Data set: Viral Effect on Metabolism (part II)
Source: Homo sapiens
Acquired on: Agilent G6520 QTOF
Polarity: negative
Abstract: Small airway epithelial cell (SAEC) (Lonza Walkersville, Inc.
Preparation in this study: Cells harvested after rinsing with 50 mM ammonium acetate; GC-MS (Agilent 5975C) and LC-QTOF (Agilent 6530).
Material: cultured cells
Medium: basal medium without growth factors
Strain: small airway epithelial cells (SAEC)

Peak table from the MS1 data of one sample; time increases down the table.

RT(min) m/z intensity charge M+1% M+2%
5.61 232.998 1.6e3 - - -
5.63 235.003 8.2e2 - - -
5.65 250.031 9.1e2 - - -
5.66 341.027 1.1e3 - - -
5.66 205.158 9.7e2 - - -
5.66 307.017 9.6e2 - - -
5.68 447.267 8.2e2 - - -
5.68 339.197 7.9e2 - - -
5.71 269.247 1.4e3 - - -
5.71 271.010 1.3e3 - - -
5.71 286.046 8.6e2 - - -
5.73 176.982 1.4e3 - - -
5.73 327.013 1.2e3 - - -
5.75 194.938 1.6e3 - - -
5.75 414.251 8.7e2 - - -
5.75 289.076 8.2e2 - - -
5.75 305.026 8.1e2 - - -
5.76 607.377 8.6e2 - - -
5.78 307.013 1.3e3 - - -
5.78 419.240 8.7e2 - - -
5.80 265.147 1.2e3 - - -
5.80 116.998 8.3e2 - - -
5.83 155.945 7.9e2 - - -
5.85 174.059 1.6e3 - - -
5.85 433.293 1.2e3 - - -
5.85 307.008 9.6e2 - - -
5.86 351.094 1.2e3 - - -
5.86 174.957 1.1e3 - - -
5.86 354.853 1.0e3 - - -
5.86 144.991 8.4e2 - - -
5.88 258.921 1.1e3 - - -
5.88 339.196 8.6e2 - - -
5.88 217.003 8.1e2 - - -
5.90 257.152 8.9e2 - - -
5.90 316.064 8.5e2 - - -
5.90 239.093 7.6e2 - - -
5.93 286.911 1.1e3 - - -
5.93 268.157 1.1e3 - - -
5.93 205.159 8.2e2 - - -
5.95 276.050 9.1e2 - - -
